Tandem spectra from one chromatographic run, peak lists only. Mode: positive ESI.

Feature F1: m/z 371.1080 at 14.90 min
73.0509[55]; 133.0164[19]; 248.9935[31]; 250.9752[100]; 252.9724[22]; 265.0226[21]; 267.0059[77]; 268.0124[18]
268.9958[27]; 281.0577[28]

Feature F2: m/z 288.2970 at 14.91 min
70.0674[38]; 88.0795[100]; 102.0960[8]; 106.0897[63]; 244.2642[10]; 248.9977[11]; 250.9748[16]; 270.2863[7]
271.2874[16]; 288.2971[44]

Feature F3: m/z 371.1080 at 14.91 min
73.0503[80]; 133.0173[22]; 248.9954[30]; 250.9755[99]; 252.9518[34]; 265.0274[34]; 267.0060[100]; 268.0076[17]
268.9905[18]; 281.0550[32]

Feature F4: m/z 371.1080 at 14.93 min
73.0502[44]; 222.9413[14]; 248.9981[19]; 250.9727[100]; 251.9747[27]; 252.9568[19]; 265.0278[22]; 267.0065[63]
268.0089[24]; 281.0605[11]

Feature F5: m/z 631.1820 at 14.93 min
225.0707[3]; 268.9763[3]; 283.0548[2]; 284.0575[2]; 285.0577[2]; 343.0306[1]; 357.0677[2]; 384.6952[2]
567.9382[2]; 631.1840[100]

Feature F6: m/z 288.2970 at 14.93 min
70.0685[17]; 84.0859[7]; 86.0606[14]; 88.0790[100]; 102.0960[6]; 106.0895[52]; 222.9445[9]; 223.0021[7]
270.2858[12]; 288.2933[31]

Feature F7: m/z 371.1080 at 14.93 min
73.0488[48]; 248.9923[18]; 250.9745[100]; 251.9743[24]; 252.9450[20]; 252.9718[12]; 267.0016[68]; 268.0016[14]
268.9970[31]; 281.0579[28]

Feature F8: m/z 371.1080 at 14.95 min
73.0490[100]; 133.0198[29]; 208.0337[19]; 248.9928[25]; 250.9754[72]; 252.9499[22]; 265.0258[27]; 267.0041[82]
268.0027[20]; 268.9930[20]

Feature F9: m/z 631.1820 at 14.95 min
81.0734[3]; 121.1058[3]; 225.0699[4]; 283.0600[3]; 285.0496[4]; 373.2040[2]; 438.8228[3]; 448.1542[3]
462.3763[2]; 631.1814[100]

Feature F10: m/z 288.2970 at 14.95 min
70.0668[40]; 88.0791[62]; 102.0908[12]; 106.0886[100]; 175.0851[7]; 230.0922[15]; 248.9966[10]; 270.2899[8]
271.2939[8]; 288.2983[30]

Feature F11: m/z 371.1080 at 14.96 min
73.0512[35]; 205.0166[21]; 248.9928[27]; 250.9761[68]; 251.9730[34]; 252.9533[30]; 265.0260[27]; 267.0059[100]
268.0106[24]; 268.9840[37]

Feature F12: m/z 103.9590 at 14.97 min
65.0410[55]; 65.0485[9]; 67.0579[32]; 77.0419[60]; 78.0395[20]; 92.0502[55]; 93.0615[100]

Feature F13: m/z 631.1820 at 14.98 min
73.0507[11]; 107.0904[24]; 264.2689[11]; 267.0024[18]; 363.9877[12]; 447.1475[14]; 477.1824[17]; 535.3326[13]
589.5634[13]; 631.1834[100]

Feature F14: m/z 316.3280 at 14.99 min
70.0678[34]; 85.1074[8]; 88.0788[100]; 91.0581[8]; 106.0876[41]; 106.0957[13]; 108.0905[6]; 213.1179[8]
298.3189[12]; 316.3280[27]

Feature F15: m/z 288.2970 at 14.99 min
70.0694[49]; 88.0796[68]; 89.0798[9]; 103.0976[7]; 106.0900[100]; 111.1000[11]; 147.1004[9]; 250.9674[6]
270.2823[28]; 288.2939[44]

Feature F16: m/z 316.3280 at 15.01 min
70.0692[23]; 81.0655[12]; 88.0793[100]; 88.0962[13]; 102.0964[11]; 106.0892[40]; 110.1099[10]; 176.9806[12]
184.9431[12]; 316.3275[45]

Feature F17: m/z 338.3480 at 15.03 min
70.0715[25]; 77.0428[20]; 82.0681[18]; 83.0895[24]; 93.0744[18]; 100.0805[44]; 107.0899[21]; 268.3065[22]
320.3352[53]; 338.3484[100]

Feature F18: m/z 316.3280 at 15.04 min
67.0596[6]; 70.0690[43]; 88.0810[100]; 89.0812[10]; 102.0966[14]; 106.0913[76]; 123.1158[15]; 208.0154[9]
238.1224[11]; 265.9844[9]

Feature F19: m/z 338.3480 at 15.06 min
70.0682[31]; 84.0859[18]; 95.0902[23]; 96.0835[28]; 97.1035[21]; 98.0992[18]; 100.0798[21]; 268.3098[21]
320.3380[31]; 338.3492[100]

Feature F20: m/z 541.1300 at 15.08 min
147.0678[1]; 149.0719[1]; 282.0576[1]; 283.0556[3]; 284.0541[1]; 285.0607[1]; 292.2007[1]; 330.9847[1]
342.1190[1]; 541.1295[100]

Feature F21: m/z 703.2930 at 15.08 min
121.0928[4]; 122.0960[3]; 134.1004[3]; 149.1230[4]; 174.1319[5]; 192.1429[100]; 193.1449[8]; 512.1561[77]
513.1583[17]; 514.1505[8]

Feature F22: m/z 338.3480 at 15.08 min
69.0752[15]; 81.0720[19]; 82.0707[18]; 83.0899[20]; 93.0716[22]; 94.0671[13]; 95.0890[23]; 320.3391[37]
321.3376[12]; 338.3482[100]

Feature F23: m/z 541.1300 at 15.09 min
149.0665[2]; 203.0975[1]; 249.9968[1]; 267.0378[1]; 282.1277[2]; 283.0548[3]; 284.0527[2]; 401.2488[1]
432.1188[1]; 541.1288[100]

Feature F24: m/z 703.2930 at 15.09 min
120.0835[3]; 121.0926[5]; 122.0988[4]; 149.1225[2]; 174.1327[4]; 192.1434[100]; 193.1476[8]; 512.1564[71]
513.1589[18]; 514.1526[6]

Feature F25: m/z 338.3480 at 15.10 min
70.0668[27]; 81.0717[33]; 82.0681[21]; 83.0880[34]; 91.0611[22]; 95.0889[27]; 112.1161[22]; 268.3016[25]
320.3362[29]; 338.3465[100]

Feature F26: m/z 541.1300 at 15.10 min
149.0570[1]; 160.0774[2]; 267.0204[1]; 281.0462[1]; 283.0558[2]; 397.9659[1]; 502.2322[1]; 539.3547[2]
539.3909[1]; 541.1312[100]

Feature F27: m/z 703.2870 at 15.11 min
121.0913[5]; 122.0987[3]; 149.1248[5]; 159.1085[3]; 174.1338[6]; 192.1432[100]; 193.1455[9]; 512.1560[70]
513.1602[15]; 514.1548[6]

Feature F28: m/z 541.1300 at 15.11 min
85.1004[1]; 149.0658[2]; 221.1829[2]; 283.1452[2]; 284.1088[3]; 285.0577[2]; 314.2209[1]; 328.9760[3]
400.6697[1]; 541.1307[100]

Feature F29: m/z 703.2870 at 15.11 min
121.0918[6]; 122.0997[3]; 134.1005[3]; 149.1233[4]; 174.1311[5]; 192.1429[100]; 193.1467[9]; 512.1552[81]
513.1576[18]; 514.1566[10]

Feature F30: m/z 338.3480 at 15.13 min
69.0728[36]; 70.0672[33]; 79.0548[30]; 81.0742[48]; 82.0713[26]; 83.0887[37]; 93.0722[39]; 95.0895[43]
111.0840[35]; 338.3449[100]
